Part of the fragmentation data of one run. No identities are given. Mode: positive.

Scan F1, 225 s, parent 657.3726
657.368 <100>

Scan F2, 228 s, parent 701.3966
701.396 <100>

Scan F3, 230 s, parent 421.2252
421.221 <100>;
418.721 <14>;
419.214 <11>

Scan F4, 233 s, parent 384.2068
384.205 <100>;
145.012 <13>

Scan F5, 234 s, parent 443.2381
443.235 <100>;
440.223 <14>;
440.730 <14>;
393.209 <8>;
233.069 <7>;
441.226 <7>;
418.715 <7>;
349.188 <7>;
305.160 <6>;
189.042 <5>;
261.123 <4>;
419.223 <4>

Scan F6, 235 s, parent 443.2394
443.234 <100>;
440.730 <12>;
305.156 <12>;
349.178 <11>;
440.227 <9>;
227.058 <9>;
441.227 <8>;
437.231 <8>;
405.202 <7>;
255.056 <6>;
418.709 <6>;
233.075 <6>

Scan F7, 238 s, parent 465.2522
465.249 <100>;
462.742 <18>;
462.238 <8>;
437.235 <8>;
133.082 <5>;
189.046 <4>;
233.072 <4>;
440.740 <4>;
393.206 <3>;
463.242 <3>;
450.242 <3>;
349.186 <3>;
463.735 <3>;
419.215 <3>;
321.172 <2>

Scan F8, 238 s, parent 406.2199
406.219 <100>;
405.247 <30>

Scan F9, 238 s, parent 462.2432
462.240 <100>;
393.208 <43>;
449.240 <27>;
277.094 <24>;
349.184 <22>;
233.071 <19>;
440.730 <19>;
440.231 <18>;
437.235 <17>;
361.180 <17>;
133.084 <17>;
321.115 <16>;
343.159 <14>;
177.114 <14>;
167.069 <13>;
207.053 <13>

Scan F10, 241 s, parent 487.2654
487.264 <100>;
484.255 <12>;
484.754 <12>;
393.211 <6>;
485.255 <6>;
449.237 <3>;
437.233 <3>;
462.245 <3>;
233.070 <3>;
405.208 <3>;
462.742 <3>;
261.130 <2>;
277.097 <2>;
207.056 <2>;
305.155 <2>;
349.181 <2>;
133.084 <2>;
177.109 <2>

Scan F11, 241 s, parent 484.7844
437.238 <100>;
393.208 <96>;
462.243 <92>;
133.085 <68>;
462.741 <67>;
349.183 <64>;
361.188 <48>;
233.069 <46>;
305.157 <45>;
449.235 <43>;
481.262 <41>;
251.083 <38>;
277.093 <33>;
189.044 <30>;
207.057 <30>;
261.128 <27>;
405.210 <25>;
438.235 <23>;
482.259 <23>;
173.078 <22>;
321.126 <22>

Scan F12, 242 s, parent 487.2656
487.262 <100>;
484.752 <13>;
484.256 <10>;
437.232 <7>;
485.256 <5>;
393.211 <5>;
462.754 <5>;
485.762 <4>;
233.068 <4>;
481.258 <4>;
133.085 <3>;
440.227 <3>;
405.208 <3>

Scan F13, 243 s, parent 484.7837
233.072 <100>;
349.189 <69>;
462.239 <63>;
305.167 <57>;
481.257 <57>

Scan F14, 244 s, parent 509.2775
509.275 <100>;
506.266 <15>;
506.767 <11>;
507.775 <3>;
493.260 <3>;
305.155 <3>;
437.234 <3>;
349.183 <3>;
393.209 <2>;
261.129 <2>;
507.265 <2>;
133.084 <2>;
484.247 <2>;
481.270 <2>;
366.181 <2>;
317.159 <1>;
405.206 <1>

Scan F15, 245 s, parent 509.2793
509.274 <100>;
506.265 <8>;
506.764 <8>;
437.237 <7>;
507.270 <5>;
233.070 <4>;
438.239 <3>;
493.259 <3>;
189.038 <3>;
481.261 <3>;
393.211 <3>;
405.216 <2>;
449.232 <2>;
217.100 <2>;
261.128 <2>;
251.079 <2>;
133.083 <2>

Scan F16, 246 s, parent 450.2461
450.243 <100>;
447.229 <8>;
277.094 <7>;
447.730 <5>

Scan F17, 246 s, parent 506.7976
437.234 <100>;
481.261 <69>;
393.208 <69>;
405.211 <61>;
484.256 <60>;
361.187 <52>;
349.178 <50>;
177.109 <44>

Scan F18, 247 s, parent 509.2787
509.275 <100>;
506.268 <12>;
506.764 <11>;
349.179 <8>;
393.211 <7>;
507.276 <6>

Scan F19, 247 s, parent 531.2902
531.288 <100>;
528.782 <7>;
528.277 <5>;
529.281 <4>;
349.183 <3>;
393.210 <2>;
493.265 <2>;
437.238 <2>;
525.287 <2>;
481.259 <2>;
394.209 <2>;
449.241 <1>;
233.064 <1>;
261.127 <1>;
529.786 <1>;
144.075 <1>;
438.232 <1>;
221.139 <1>;
405.210 <1>;
189.039 <1>;
361.173 <1>;
177.112 <1>

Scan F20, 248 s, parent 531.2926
531.289 <100>;
528.779 <9>;
528.280 <8>;
529.283 <5>;
393.213 <2>;
529.775 <2>;
349.179 <2>;
506.763 <2>;
449.240 <2>;
493.268 <2>;
506.265 <2>;
437.236 <1>;
177.113 <1>;
525.284 <1>;
405.210 <1>;
133.087 <1>;
277.090 <1>;
343.172 <1>

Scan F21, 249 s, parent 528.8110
437.238 <100>;
393.214 <90>;
133.083 <85>;
481.257 <71>;
449.236 <66>;
177.113 <60>;
525.291 <59>;
233.072 <49>;
493.265 <43>;
305.156 <42>;
506.775 <40>;
349.188 <38>;
409.185 <38>;
506.262 <34>

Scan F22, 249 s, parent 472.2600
472.256 <100>;
469.752 <8>;
133.086 <7>;
470.252 <4>;
144.078 <4>

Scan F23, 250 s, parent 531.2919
531.287 <100>;
528.773 <14>;
528.281 <8>;
393.200 <7>;
233.070 <6>;
506.271 <6>;
525.286 <6>;
177.112 <5>;
494.277 <5>

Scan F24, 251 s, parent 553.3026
553.302 <100>;
551.296 <6>;
550.795 <5>;
550.291 <4>;
525.292 <3>;
437.234 <2>;
493.251 <2>;
528.292 <2>;
393.208 <2>;
449.235 <1>;
261.129 <1>;
133.087 <1>;
482.264 <1>;
551.799 <1>;
405.211 <1>;
438.228 <1>;
481.268 <1>;
349.184 <1>;
537.290 <1>;
177.109 <1>;
362.187 <1>;
528.770 <1>;
526.285 <1>;
166.087 <1>

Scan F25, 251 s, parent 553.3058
553.301 <100>;
550.794 <13>;
550.293 <9>;
437.235 <6>;
551.297 <5>;
393.211 <3>;
493.264 <3>;
482.260 <2>;
481.259 <2>;
349.173 <2>;
494.243 <2>;
261.132 <2>;
537.290 <2>;
405.208 <2>;
528.288 <2>;
133.086 <2>;
440.227 <2>;
449.235 <2>;
525.288 <1>;
277.098 <1>;
305.156 <1>;
538.299 <1>

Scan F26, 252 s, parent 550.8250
133.087 <100>;
437.240 <95>;
493.263 <91>;
525.284 <86>;
528.782 <83>;
481.262 <80>;
393.213 <73>;
537.287 <50>;
349.186 <50>;
277.095 <44>;
177.115 <44>

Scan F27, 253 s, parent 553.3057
553.300 <100>;
550.797 <10>;
550.296 <10>;
133.081 <8>;
551.305 <6>;
537.292 <4>;
437.238 <4>;
481.246 <4>

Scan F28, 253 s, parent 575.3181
575.314 <100>;
572.808 <7>;
572.306 <7>;
573.312 <3>;
349.180 <3>;
177.110 <2>;
394.213 <2>;
305.155 <2>;
573.817 <2>;
393.209 <2>;
133.085 <2>;
189.039 <2>;
525.290 <1>;
361.182 <1>;
438.241 <1>;
449.231 <1>;
144.071 <1>;
481.265 <1>;
166.089 <1>;
537.290 <1>

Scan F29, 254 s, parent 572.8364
133.087 <100>;
481.264 <87>;
349.182 <84>;
393.203 <66>;
437.238 <66>;
550.796 <63>;
493.266 <58>;
449.238 <53>;
177.113 <52>;
569.322 <52>;
537.291 <46>;
305.151 <45>;
166.088 <43>;
277.100 <39>;
525.287 <39>;
550.291 <39>;
144.075 <36>;
482.265 <35>;
538.289 <35>

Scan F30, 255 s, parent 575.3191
575.316 <100>;
572.810 <7>;
572.305 <6>;
573.313 <4>;
569.306 <4>;
133.085 <2>;
437.237 <2>;
525.286 <2>;
305.159 <2>;
393.211 <2>;
493.264 <2>;
550.796 <2>;
349.188 <2>;
177.111 <2>;
481.265 <2>

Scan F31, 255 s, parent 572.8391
537.284 <100>;
277.092 <99>;
481.269 <93>;
393.206 <90>;
361.181 <89>;
525.297 <89>;
144.075 <81>;
437.235 <74>

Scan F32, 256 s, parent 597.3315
597.328 <100>;
594.820 <8>;
594.317 <6>;
595.321 <5>;
393.212 <4>;
481.264 <3>;
581.317 <2>;
525.283 <2>;
437.236 <2>;
537.286 <2>;
133.086 <2>;
569.319 <2>;
595.817 <2>;
493.262 <1>;
482.267 <1>;
449.240 <1>;
144.077 <1>;
349.185 <1>;
526.292 <1>

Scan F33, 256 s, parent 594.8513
525.291 <100>;
481.261 <92>;
133.089 <75>;
437.240 <63>;
537.281 <53>;
493.264 <45>;
177.111 <43>;
572.304 <40>;
349.186 <39>;
581.317 <39>;
144.076 <36>;
569.317 <36>;
572.810 <32>;
405.215 <32>;
303.142 <30>;
277.095 <28>;
482.264 <27>;
305.153 <27>

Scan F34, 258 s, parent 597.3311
597.331 <100>;
594.815 <9>;
595.326 <6>;
594.318 <5>;
582.323 <4>;
133.084 <3>;
437.239 <3>;
525.283 <3>;
481.264 <3>

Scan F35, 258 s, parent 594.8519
133.085 <100>;
144.075 <71>;
437.239 <56>;
449.229 <51>;
177.111 <46>;
481.269 <44>

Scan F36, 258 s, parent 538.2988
538.297 <100>;
535.795 <7>;
536.284 <5>;
262.123 <4>

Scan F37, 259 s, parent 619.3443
619.341 <100>;
616.343 <6>;
616.832 <4>;
617.338 <4>;
437.234 <4>;
569.314 <3>;
349.184 <2>;
525.293 <2>;
133.087 <2>;
613.348 <2>;
305.166 <2>;
144.077 <2>;
594.816 <2>;
481.268 <2>

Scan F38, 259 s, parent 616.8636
569.315 <100>;
321.124 <67>;
526.295 <65>;
481.266 <59>;
581.313 <49>;
393.208 <47>;
493.269 <46>;
613.338 <43>;
349.189 <41>;
525.287 <41>;
594.317 <40>

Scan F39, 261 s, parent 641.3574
641.354 <100>;
638.346 <6>;
639.350 <5>;
638.852 <5>;
569.317 <3>;
639.847 <3>;
437.243 <3>;
393.199 <2>;
144.079 <2>;
166.089 <2>;
581.306 <2>;
625.348 <2>;
493.261 <2>;
333.065 <2>

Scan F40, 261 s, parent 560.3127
560.306 <100>;
133.088 <7>;
144.074 <6>;
221.139 <5>

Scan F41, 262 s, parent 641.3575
641.357 <100>;
638.839 <8>;
638.349 <6>;
581.314 <5>;
525.289 <4>

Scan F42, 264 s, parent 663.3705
663.366 <100>;
661.356 <8>;
660.356 <6>;
660.868 <5>;
481.267 <5>;
661.864 <5>;
166.093 <3>;
613.334 <3>

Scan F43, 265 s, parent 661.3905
144.074 <100>;
177.105 <83>;
188.099 <77>;
133.084 <72>

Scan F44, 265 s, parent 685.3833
685.380 <100>;
683.383 <6>;
481.271 <6>;
526.288 <5>;
682.384 <5>;
525.286 <5>

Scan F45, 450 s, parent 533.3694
533.364 <100>;
399.176 <3>

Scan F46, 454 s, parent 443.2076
443.207 <100>;
142.938 <20>;
363.250 <7>;
195.061 <4>;
275.200 <2>;
419.183 <2>;
193.060 <2>;
401.170 <2>

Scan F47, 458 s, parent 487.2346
487.231 <100>;
419.176 <32>;
437.188 <17>;
401.166 <16>;
142.938 <12>;
383.154 <11>;
365.142 <9>;
420.184 <8>;
407.273 <7>;
366.138 <6>;
438.188 <5>;
367.278 <5>;
384.162 <4>;
195.060 <3>;
442.181 <3>

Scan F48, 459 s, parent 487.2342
487.232 <100>;
419.176 <33>;
142.938 <15>;
437.187 <15>;
365.145 <12>;
401.166 <11>;
420.179 <8>;
367.283 <8>;
383.158 <7>;
407.273 <7>;
384.161 <5>;
421.179 <4>;
403.161 <4>;
366.149 <3>;
402.173 <3>;
368.283 <2>

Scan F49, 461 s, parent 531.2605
531.256 <100>;
451.296 <8>;
411.309 <8>;
142.938 <5>

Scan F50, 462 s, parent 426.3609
307.262 <100>;
308.267 <39>;
426.355 <17>;
109.100 <11>;
95.086 <9>;
365.146 <7>;
322.305 <5>;
105.072 <5>;
163.145 <5>;
205.150 <5>

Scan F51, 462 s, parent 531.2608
531.255 <100>;
411.305 <10>;
451.294 <7>;
195.057 <5>;
142.938 <5>;
365.143 <5>;
449.260 <4>

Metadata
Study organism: Homo sapiens
MS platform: maXis
Preparation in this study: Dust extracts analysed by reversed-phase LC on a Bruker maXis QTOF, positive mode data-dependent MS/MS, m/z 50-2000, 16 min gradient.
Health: asthma
Material: child mattress dust
Dataset: Mattress Dust
Repository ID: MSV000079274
